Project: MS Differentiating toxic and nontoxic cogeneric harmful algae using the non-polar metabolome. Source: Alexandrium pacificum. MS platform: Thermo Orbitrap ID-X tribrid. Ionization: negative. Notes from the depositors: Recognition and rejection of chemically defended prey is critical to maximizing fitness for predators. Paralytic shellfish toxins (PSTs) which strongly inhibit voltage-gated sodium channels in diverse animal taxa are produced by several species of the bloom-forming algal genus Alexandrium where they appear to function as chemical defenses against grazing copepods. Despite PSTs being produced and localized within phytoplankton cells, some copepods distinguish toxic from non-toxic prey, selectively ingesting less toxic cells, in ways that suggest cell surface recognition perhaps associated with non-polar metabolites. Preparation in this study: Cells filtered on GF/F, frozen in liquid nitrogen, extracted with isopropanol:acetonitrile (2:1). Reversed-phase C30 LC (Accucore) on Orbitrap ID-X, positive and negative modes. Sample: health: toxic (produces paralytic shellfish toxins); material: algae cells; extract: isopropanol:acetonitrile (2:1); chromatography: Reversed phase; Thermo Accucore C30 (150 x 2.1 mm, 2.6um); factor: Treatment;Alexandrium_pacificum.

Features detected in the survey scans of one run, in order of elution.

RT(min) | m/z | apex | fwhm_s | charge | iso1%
5.58 | 719.594 | 2.5e5 | 6 | 1 | 48
5.59 | 691.500 | 5.6e5 | 5 | 1 | 31
5.59 | 697.468 | 3.5e5 | 4 | 1 | 40
5.59 | 645.495 | 2.2e5 | 4 | 1 | 43
5.60 | 1153.942 | 8.4e5 | 3 | 1 | 68
5.60 | 970.545 | 7.5e5 | 4 | 1 | 42
5.60 | 954.532 | 3.8e5 | 3 | 1 | 37
5.60 | 1152.945 | 2.0e5 | 3 | - | -
5.60 | 745.599 | 1.8e5 | 4 | 1 | 49
5.61 | 789.565 | 7.0e5 | 4 | 1 | 32
5.61 | 787.594 | 4.0e5 | 4 | 1 | 37
5.61 | 1179.942 | 4.0e5 | 3 | 1 | 64
5.61 | 745.610 | 3.9e5 | 4 | 1 | 43
5.61 | 953.529 | 3.8e5 | 4 | - | -
5.61 | 757.562 | 3.6e5 | 4 | 1 | 55
5.61 | 585.473 | 2.6e5 | 4 | 1 | 38
5.62 | 674.503 | 2.1e5 | 4 | - | -
5.62 | 593.551 | 1.4e5 | 3 | - | -
5.63 | 610.541 | 1.5e5 | 4 | - | -
5.64 | 1205.957 | 1.4e5 | 3 | 1 | 72
5.65 | 1179.959 | 2.8e5 | 4 | 1 | 76
5.65 | 997.693 | 1.9e5 | 4 | 1 | 77
5.66 | 654.500 | 1.0e6 | 5 | - | -
5.66 | 611.489 | 4.9e5 | 4 | 1 | 36
5.66 | 1860.380 | 4.6e5 | 4 | 1 | 123
5.66 | 942.660 | 3.6e5 | 7 | 1 | 68
5.66 | 535.474 | 3.2e5 | 5 | 1 | 35
5.66 | 805.620 | 3.1e5 | 6 | 1 | 62
5.66 | 881.652 | 3.0e5 | 5 | 1 | 55
5.66 | 591.535 | 1.9e5 | 11 | - | -
5.66 | 747.687 | 1.8e5 | 7 | - | -
5.67 | 1205.974 | 3.4e5 | 5 | 1 | 70
5.67 | 987.490 | 3.1e5 | 4 | 1 | 73
5.67 | 551.506 | 2.5e5 | 9 | - | -
5.67 | 733.610 | 1.7e5 | 4 | 1 | 54
5.67 | 1353.831 | 1.6e5 | 7 | 1 | 74
5.68 | 691.552 | 2.1e5 | 4 | 1 | 59
5.68 | 1231.974 | 1.8e5 | 5 | 1 | 71
5.68 | 722.675 | 1.5e5 | 5 | - | -
5.68 | 745.578 | 3.4e5 | 4 | 1 | 52
5.68 | 691.661 | 2.9e5 | 8 | 1 | 50
5.68 | 735.687 | 2.1e5 | 5 | 1 | 66
5.68 | 871.646 | 1.7e5 | 3 | 1 | 42
5.68 | 763.682 | 1.4e5 | 23 | 1 | 51
5.69 | 691.599 | 5.1e5 | 5 | 1 | 68
5.69 | 737.536 | 3.3e5 | 4 | 1 | 55
5.69 | 705.676 | 2.4e5 | 5 | 1 | 62
5.69 | 781.543 | 2.2e5 | 5 | 1 | 58
5.69 | 759.626 | 2.0e5 | 4 | 1 | 69
5.69 | 750.550 | 1.9e5 | 8 | 1 | 49
5.69 | 847.646 | 1.8e5 | 4 | 1 | 67
5.70 | 751.584 | 1.1e6 | 3 | 1 | 38
5.70 | 807.578 | 7.0e5 | 3 | 1 | 45
5.70 | 1006.002 | 6.7e5 | 6 | 1 | 74
5.70 | 1248.311 | 5.6e5 | 4 | 1 | 84
5.70 | 515.472 | 4.8e5 | 4 | 1 | 37
5.70 | 721.672 | 3.2e5 | 8 | - | -
5.70 | 708.578 | 3.1e5 | 4 | 1 | 51
5.70 | 703.661 | 2.6e5 | 6 | 1 | 44
5.70 | 733.672 | 2.3e5 | 23 | 1 | 48
5.70 | 547.399 | 1.9e5 | 3 | - | -
5.70 | 1088.664 | 1.7e5 | 8 | - | -
5.70 | 761.703 | 1.6e5 | 8 | - | -
5.70 | 542.491 | 1.4e5 | 3 | - | -
5.71 | 663.629 | 9.9e5 | 4 | 1 | 47
5.71 | 893.508 | 9.5e5 | 4 | 1 | 78
5.71 | 595.541 | 5.2e5 | 4 | 1 | 47
5.71 | 731.528 | 4.2e5 | 6 | - | -
5.71 | 1247.310 | 4.2e5 | 4 | - | -
5.71 | 593.487 | 3.8e5 | 4 | 1 | 30
5.71 | 639.477 | 3.4e5 | 4 | 1 | 31
5.71 | 591.404 | 2.8e5 | 4 | 1 | 29
5.71 | 699.568 | 1.6e5 | 3 | - | -
5.71 | 819.572 | 1.4e5 | 4 | 1 | 44
5.72 | 1464.042 | 1.1e6 | 4 | 1 | 134
5.72 | 705.512 | 4.2e5 | 4 | 1 | 31
5.72 | 717.615 | 2.4e5 | 6 | 1 | 51
5.72 | 565.405 | 2.3e5 | 4 | 1 | 36
5.73 | 1491.060 | 2.0e5 | 3 | 1 | 61
5.73 | 794.590 | 1.5e5 | 3 | - | -
5.74 | 891.578 | 8.7e5 | 4 | 1 | 56
5.74 | 767.571 | 7.1e5 | 4 | 1 | 51
5.74 | 845.588 | 7.0e5 | 4 | 1 | 53
5.74 | 732.531 | 2.3e5 | 6 | - | -
5.74 | 1626.064 | 1.5e5 | 4 | - | -
5.75 | 1716.143 | 2.7e5 | 3 | 1 | 115
5.76 | 723.484 | 1.6e5 | 7 | 1 | 61
5.77 | 848.348 | 6.2e5 | 3 | 1 | 47
5.77 | 973.512 | 4.9e5 | 4 | 1 | 72
5.77 | 691.501 | 1.7e5 | 6 | - | -
5.77 | 1672.915 | 1.6e5 | 3 | 1 | 104
5.78 | 1097.518 | 1.0e6 | 4 | 1 | 81
5.78 | 799.515 | 1.7e5 | 4 | 1 | 58
5.78 | 1000.530 | 1.5e5 | 4 | 1 | 76
5.79 | 705.579 | 8.8e5 | 6 | 1 | 52
5.79 | 1119.515 | 2.2e5 | 4 | - | -
5.79 | 757.543 | 1.4e5 | 6 | 1 | 53
5.80 | 1549.084 | 1.5e5 | 4 | 1 | 112
5.80 | 1670.137 | 1.4e5 | 7 | 1 | 118
5.82 | 724.519 | 5.1e5 | 4 | 1 | 47
5.82 | 678.529 | 5.1e5 | 4 | 1 | 29
5.82 | 988.710 | 3.0e5 | 5 | 1 | 50
5.82 | 778.561 | 2.5e5 | 6 | - | -
5.82 | 799.582 | 2.5e5 | 6 | 1 | 62
5.83 | 749.605 | 3.7e5 | 6 | 1 | 66
5.83 | 715.533 | 2.2e5 | 8 | 1 | 41
5.84 | 804.576 | 8.0e5 | 6 | 1 | 55
5.84 | 749.499 | 5.8e5 | 4 | 1 | 40
5.84 | 600.512 | 2.5e5 | 5 | 1 | 40
5.84 | 351.008 | 1.5e5 | 11 | - | -
5.84 | 748.503 | 1.4e5 | 4 | - | -
5.85 | 653.584 | 3.2e5 | 5 | 1 | 42
5.85 | 789.565 | 2.7e5 | 6 | 1 | 36
5.85 | 921.503 | 1.7e5 | 4 | 1 | 85
5.86 | 775.621 | 3.1e5 | 6 | 1 | 47
5.86 | 796.540 | 1.5e5 | 5 | 1 | 51
5.87 | 680.515 | 8.0e5 | 6 | - | -
5.87 | 1258.005 | 5.2e5 | 4 | 1 | 67
5.87 | 551.517 | 2.6e5 | 7 | - | -
5.87 | 968.512 | 2.3e5 | 4 | 1 | 29
5.87 | 750.550 | 1.6e5 | 7 | 1 | 63
5.87 | 608.526 | 1.5e5 | 3 | - | -
5.88 | 967.509 | 2.4e5 | 6 | - | -
5.88 | 637.505 | 1.7e5 | 4 | 1 | 55
5.89 | 1018.530 | 4.6e5 | 4 | 1 | 72
5.89 | 672.534 | 2.4e5 | 5 | 1 | 49
5.89 | 1013.550 | 1.9e5 | 6 | 1 | 56
5.90 | 767.571 | 2.7e5 | 4 | 1 | 53
5.90 | 907.667 | 1.7e5 | 4 | 1 | 65
5.91 | 777.600 | 8.8e5 | 4 | 1 | 56
5.91 | 159.975 | 3.9e5 | 7 | - | -
5.91 | 699.568 | 1.9e5 | 4 | 1 | 52
5.92 | 830.592 | 9.4e5 | 4 | 1 | 51
5.92 | 707.527 | 3.9e5 | 4 | 1 | 56
5.92 | 708.578 | 2.0e5 | 5 | 1 | 39
5.92 | 591.535 | 1.7e5 | 9 | 1 | 42
5.92 | 156.981 | 1.4e5 | 8 | - | -
5.94 | 709.562 | 2.6e5 | 5 | 1 | 52
5.94 | 1346.749 | 2.5e5 | 4 | 1 | 63
5.95 | 1382.749 | 2.9e5 | 6 | 1 | 70
5.95 | 355.019 | 1.5e5 | 27 | - | -
5.95 | 1253.800 | 1.4e5 | 4 | 1 | 76
5.96 | 986.707 | 1.6e5 | 6 | 1 | 84
5.96 | 341.004 | 1.6e5 | 22 | - | -
5.99 | 817.657 | 3.8e5 | 7 | 1 | 53
5.99 | 735.578 | 1.4e5 | 5 | 1 | 50
6.00 | 1255.702 | 4.4e5 | 7 | 1 | 71
6.00 | 291.008 | 1.4e5 | 62 | - | -
6.00 | 627.346 | 1.4e5 | 4 | 2 | 79
6.01 | 731.528 | 1.5e5 | 7 | 1 | 62
6.02 | 633.619 | 8.0e5 | 18 | 1 | 54
6.03 | 667.515 | 4.0e5 | 7 | 1 | 45
6.03 | 716.552 | 3.4e5 | 4 | - | -
6.03 | 647.635 | 2.5e5 | 5 | - | -
6.04 | 663.629 | 4.4e5 | 22 | 1 | 46
6.04 | 721.672 | 2.0e5 | 26 | - | -
6.04 | 995.576 | 1.4e5 | 4 | 1 | 73
6.04 | 843.672 | 1.4e5 | 6 | - | -
6.04 | 785.536 | 4.0e5 | 4 | 1 | 41
6.08 | 1147.713 | 4.4e5 | 5 | 1 | 84
6.08 | 248.961 | 3.4e5 | 11 | - | -
6.08 | 749.605 | 1.4e5 | 5 | 1 | 57
6.09 | 719.594 | 7.1e5 | 5 | 1 | 57
6.09 | 905.593 | 2.8e5 | 4 | 1 | 63
6.09 | 859.603 | 2.4e5 | 4 | 1 | 48
6.09 | 565.520 | 1.4e5 | 11 | 1 | 45
6.10 | 781.587 | 1.9e5 | 4 | 1 | 48
6.11 | 791.616 | 1.0e6 | 4 | 1 | 59
6.12 | 681.512 | 1.0e6 | 6 | 1 | 40
6.12 | 883.667 | 7.3e5 | 4 | 1 | 64
6.12 | 749.499 | 2.2e5 | 8 | 1 | 48
6.13 | 629.547 | 3.3e5 | 5 | 1 | 39
6.13 | 638.553 | 2.6e5 | 4 | 1 | 38
6.13 | 654.500 | 2.5e5 | 4 | 1 | 21
6.13 | 723.484 | 2.2e5 | 7 | - | -
6.13 | 566.551 | 2.2e5 | 4 | 1 | 49
6.13 | 819.672 | 1.9e5 | 13 | - | -
6.14 | 655.496 | 8.1e5 | 6 | 1 | 39
6.14 | 693.531 | 6.5e5 | 6 | 1 | 50
6.14 | 670.563 | 2.8e5 | 3 | 1 | 35
6.14 | 1180.117 | 1.9e5 | 4 | 1 | 79
6.14 | 192.989 | 1.4e5 | 38 | - | -
6.15 | 733.556 | 1.6e5 | 4 | 1 | 56
6.16 | 898.579 | 2.6e5 | 6 | 1 | 56
6.16 | 837.625 | 1.7e5 | 6 | 1 | 41
6.17 | 1431.878 | 2.3e5 | 3 | 1 | 58
6.18 | 677.545 | 8.0e5 | 6 | 1 | 44
6.18 | 1014.572 | 7.6e5 | 5 | 1 | 41
6.18 | 764.566 | 6.1e5 | 6 | 1 | 48
6.18 | 599.528 | 4.6e5 | 5 | 1 | 50
6.18 | 1576.130 | 4.4e5 | 4 | 1 | 114
6.18 | 1334.749 | 2.3e5 | 6 | 1 | 95
6.18 | 1978.144 | 2.2e5 | 4 | 1 | 186
6.18 | 626.547 | 1.6e5 | 5 | 1 | 47
6.19 | 1079.559 | 5.9e5 | 4 | 1 | 71
6.19 | 708.531 | 1.5e5 | 6 | - | -
6.20 | 686.549 | 2.2e5 | 4 | 1 | 51
6.20 | 1125.548 | 1.8e5 | 4 | 1 | 69
6.20 | 775.515 | 1.5e5 | 4 | 1 | 45
6.21 | 810.556 | 7.4e5 | 4 | 1 | 45
